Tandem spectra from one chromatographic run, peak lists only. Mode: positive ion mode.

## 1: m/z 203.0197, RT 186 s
# mass	rel_int (%)
188.0704	22
170.0587	18
159.0882	17
146.0600	94
144.0810	35
144.0410	5
143.0730	73
142.0650	32
140.0505	6
132.0801	28
130.0654	22
128.0493	4
127.0541	5
118.0654	100
117.0595	11
115.0540	27
114.9595	6
101.9536	5

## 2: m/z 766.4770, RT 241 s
# mass	rel_int (%)
766.4775	100
617.3935	5
616.3955	12
573.3528	5
572.3612	22
529.3376	7
528.3384	19
485.3205	10
484.3086	18
440.2835	17
422.2725	7
334.2202	7
290.1926	10

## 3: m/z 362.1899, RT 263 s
# mass	rel_int (%)
362.1914	100
360.1838	29
359.6801	38
214.1443	42
196.1324	67

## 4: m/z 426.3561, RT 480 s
# mass	rel_int (%)
426.3575	21
309.2692	6
308.2637	30
307.2624	100
121.1012	4
109.1014	9
95.0861	9

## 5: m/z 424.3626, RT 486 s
# mass	rel_int (%)
342.2720	7
324.3170	5
323.3127	24
322.3091	100
308.2662	4
307.2597	14
184.0938	7
167.0715	4

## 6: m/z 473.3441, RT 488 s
# mass	rel_int (%)
473.3438	100
471.3464	10
470.3445	7
287.1604	7
269.1398	6
213.9261	6
181.0538	6
115.9637	11
113.9620	5

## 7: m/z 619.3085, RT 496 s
# mass	rel_int (%)
619.3083	100
617.3686	2
539.3484	3
500.3597	2
499.3589	7
239.0902	2

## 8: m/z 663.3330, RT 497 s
# mass	rel_int (%)
663.3372	100
563.4009	2
544.3816	2
543.3881	6

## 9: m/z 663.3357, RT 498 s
# mass	rel_int (%)
663.3365	100
583.3760	1
563.3995	1
562.3948	2
561.4025	1
544.3896	1
543.3864	5

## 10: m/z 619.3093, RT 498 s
# mass	rel_int (%)
619.3099	100
617.3615	2
500.3605	4
499.3614	4
213.2214	2
177.1111	2
133.0860	3

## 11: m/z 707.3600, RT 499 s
# mass	rel_int (%)
707.3607	100
607.4373	5
606.4230	4
605.4168	3
587.4152	2

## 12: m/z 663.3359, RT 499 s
# mass	rel_int (%)
663.3362	100
583.3804	2
544.3853	2
543.3857	8

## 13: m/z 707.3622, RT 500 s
# mass	rel_int (%)
707.3621	100
608.4317	2
607.4272	4
606.4263	7
605.4216	2
588.4194	3
587.4117	4
257.2482	2

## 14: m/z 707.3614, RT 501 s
# mass	rel_int (%)
707.3602	100
607.4250	3
606.4269	2
605.4225	4
587.4074	4

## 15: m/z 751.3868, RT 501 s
# mass	rel_int (%)
751.3857	100
651.4525	6
650.4470	11
649.4531	4

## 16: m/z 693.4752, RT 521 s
# mass	rel_int (%)
693.4745	100

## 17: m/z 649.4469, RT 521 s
# mass	rel_int (%)
649.4491	100
648.3009	1

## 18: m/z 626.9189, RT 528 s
# mass	rel_int (%)
377.2086	50
255.2283	52
177.1100	40
144.0786	42
133.0851	100

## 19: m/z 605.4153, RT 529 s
# mass	rel_int (%)
605.4189	100
289.1610	12
188.1001	12
177.1107	18
166.0877	12
144.0758	20
133.0851	35
131.0672	13

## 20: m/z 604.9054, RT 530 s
# mass	rel_int (%)
587.4040	35
377.2073	30
375.1996	30
333.1920	52
183.2113	26
177.1108	67
144.0755	31
133.0854	100

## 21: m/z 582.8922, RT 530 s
# mass	rel_int (%)
377.2148	54
333.1895	90
255.2265	46
221.1395	78
177.1112	100
166.0900	52
144.0770	84
133.0858	60

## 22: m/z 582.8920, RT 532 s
# mass	rel_int (%)
377.2083	44
375.1929	46
333.1877	60
289.1573	45
221.1367	77
188.1029	53
177.1121	100
166.0881	52
144.0760	72
133.0869	85

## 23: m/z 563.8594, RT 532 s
# mass	rel_int (%)
563.8583	100
561.3929	15
377.2086	4
333.1900	5
289.1636	5
177.1132	6
166.0889	8
144.0751	5
133.0857	9

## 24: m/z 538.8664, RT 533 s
# mass	rel_int (%)
525.2912	20
463.2396	17
419.2177	18
413.2908	23
377.2155	38
375.1997	22
340.3175	29
334.1855	25
333.1868	42
289.1597	19
283.2592	18
265.1641	34
221.1361	38
178.1159	24
177.1122	83
166.0897	23
155.0970	28
144.0746	55
134.0879	18
133.0854	100
117.0903	18

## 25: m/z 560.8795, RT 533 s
# mass	rel_int (%)
333.1905	46
289.1628	45
282.2779	63
265.1622	31
188.0986	29
177.1123	55
166.0874	30
144.0755	67
133.0861	100

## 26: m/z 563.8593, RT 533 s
# mass	rel_int (%)
563.8588	100
561.3925	17
283.2830	8
282.2772	49
133.0835	6

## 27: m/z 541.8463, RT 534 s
# mass	rel_int (%)
541.8459	100
538.8365	3
377.2078	6
375.2034	3
340.3185	5
333.1914	7
188.1036	3
178.1135	3
177.1102	5
166.0882	5
144.0762	11
133.0853	12

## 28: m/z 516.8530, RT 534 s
# mass	rel_int (%)
443.3327	12
421.2413	17
419.2302	15
413.2858	12
377.2115	30
375.2057	24
334.1910	21
333.1838	34
290.1721	13
289.1630	26
221.1387	27
183.2112	15
178.1145	14
177.1113	67
166.0894	34
155.0970	17
144.0755	55
133.0858	100
124.0792	17

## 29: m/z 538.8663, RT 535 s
# mass	rel_int (%)
419.2274	25
377.2135	28
340.3217	25
333.1905	34
331.1720	25
289.1601	55
283.2581	26
221.1371	33
188.1021	26
177.1088	100
166.0897	42
144.0773	59
133.0846	80

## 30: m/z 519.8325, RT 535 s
# mass	rel_int (%)
519.8318	100
517.3671	10
516.8155	2
419.2253	3
377.2141	2
375.2026	3
359.2095	3
333.1877	4
289.1636	3
243.1282	2
181.0022	2
177.1091	6
166.0875	3
162.9916	4
144.0785	4
133.0858	7

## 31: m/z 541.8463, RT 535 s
# mass	rel_int (%)
541.8455	100
525.2824	5
340.3143	7
333.1888	7
289.1581	5
283.2574	7
166.0899	5
144.0735	17

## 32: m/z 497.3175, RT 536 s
# mass	rel_int (%)
497.3159	100
494.8068	3
494.3099	2
481.2604	2
437.2435	2
427.2130	2
421.2432	3
379.2114	2
378.2128	2
377.2116	5
375.1931	2
333.1880	5
331.1730	3
289.1602	2
221.1375	3
188.1024	3
177.1102	7
166.0879	7
144.0755	6
133.0854	12

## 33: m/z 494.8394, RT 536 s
# mass	rel_int (%)
482.2681	22
481.2581	34
463.2427	20
421.2355	21
419.2215	20
399.2697	22
378.2205	18
377.2158	44
333.1883	84
331.1784	18
305.1619	19
289.1589	40
265.1631	21
221.1376	52
178.1123	26
177.1110	98
166.0900	26
144.0757	82
133.0855	100
102.0646	26

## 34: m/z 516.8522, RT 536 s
# mass	rel_int (%)
507.2758	21
419.2237	25
377.2134	41
375.2092	23
333.1828	48
311.3043	21
289.1590	46
282.2752	56
221.1330	30
188.1007	22
177.1111	100
166.0891	24
144.0752	61
133.0872	96

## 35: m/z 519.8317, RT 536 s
# mass	rel_int (%)
519.8298	100
517.3691	14
359.2032	9
333.1825	14
283.2755	9
282.2773	54
181.0003	11
177.1137	6
162.9888	11
144.0784	9
133.0857	16

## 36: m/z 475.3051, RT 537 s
# mass	rel_int (%)
475.3051	100
473.3409	6
472.7956	4
472.2910	3
465.2599	1
463.2542	2
450.7845	2
421.2379	2
399.2623	3
377.2127	2
375.2062	2
333.1872	4
289.1616	3
283.2791	2
282.2784	9
221.1375	3
199.0901	2
177.1122	4
166.0884	3
144.0773	4
133.0856	7

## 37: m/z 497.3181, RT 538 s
# mass	rel_int (%)
497.3165	100
494.8116	6
494.3085	4
481.2605	3
435.2256	3
427.2023	4
421.2347	3
333.1866	12
289.1643	4
210.1158	3
188.1013	4
177.1099	5
166.0879	5
144.0776	12
133.0850	7

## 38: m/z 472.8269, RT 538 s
# mass	rel_int (%)
437.2317	18
429.2762	18
421.2359	21
413.2853	20
399.2657	18
377.2079	48
333.1875	73
331.1710	18
311.2924	18
289.1598	28
282.2772	61
243.1153	28
221.1376	29
199.0951	23
178.1138	17
177.1113	100
144.0763	71
135.1022	21
134.0897	21
133.0847	89
122.0634	17

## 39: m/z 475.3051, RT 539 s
# mass	rel_int (%)
475.3050	100
473.3444	5
472.7973	3
472.2979	2
421.2335	3
377.2149	4
375.2078	2
357.2010	4
333.1874	4
331.1898	4
283.2833	2
282.2782	15
243.1211	2
238.1641	3
221.1411	3
188.1048	3
177.1109	5
166.0896	3
144.0750	5
133.0855	9

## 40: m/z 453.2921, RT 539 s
# mass	rel_int (%)
453.2918	100
451.2808	2
450.7818	3
450.2789	7
428.7695	4
421.2371	3
377.2147	5
375.1970	2
333.1839	2
289.1669	3
233.0699	2
177.1128	9
144.0781	4
133.0852	5

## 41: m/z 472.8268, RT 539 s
# mass	rel_int (%)
463.2482	19
429.2859	19
413.2932	19
377.2151	33
334.1839	17
333.1902	41
289.1616	34
282.2759	67
251.0778	21
221.1351	18
177.1110	60
144.0749	39
133.0849	100

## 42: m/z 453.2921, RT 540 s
# mass	rel_int (%)
453.2896	100
451.2955	4
450.7862	6
437.2304	5
333.1858	4
289.1639	4
189.0399	4
177.1091	11
166.0872	4
144.0756	4
133.0859	11

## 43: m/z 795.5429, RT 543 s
# mass	rel_int (%)
795.5415	100

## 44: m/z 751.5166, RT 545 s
# mass	rel_int (%)
751.5159	100
177.1134	1

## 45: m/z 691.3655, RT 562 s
# mass	rel_int (%)
691.3644	100
571.4239	5

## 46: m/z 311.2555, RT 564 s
# mass	rel_int (%)
311.2547	100

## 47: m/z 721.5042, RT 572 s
# mass	rel_int (%)
721.5037	100

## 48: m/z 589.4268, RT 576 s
# mass	rel_int (%)
589.4277	100

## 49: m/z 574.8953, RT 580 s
# mass	rel_int (%)
573.3953	100
572.3832	31
533.3380	23
377.2075	34
333.1837	39
331.1677	23
221.1373	24
210.1194	33
188.1025	26
178.1143	31
177.1117	79
166.0911	54
144.0742	32
133.0838	69
102.0707	24

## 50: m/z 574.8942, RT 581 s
# mass	rel_int (%)
573.3934	100
569.3237	18
377.2148	37
177.1082	58
166.0861	36
144.0746	25
133.0858	50
124.0794	23

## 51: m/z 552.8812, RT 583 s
# mass	rel_int (%)
377.2098	48
333.1853	36
221.1360	21
188.0993	33
166.0898	29
144.0760	53
133.0871	100
102.0684	22

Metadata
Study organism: Homo sapiens
MS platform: maXis
Material: child mattress dust
Health: no asthma
Study: Mattress Dust
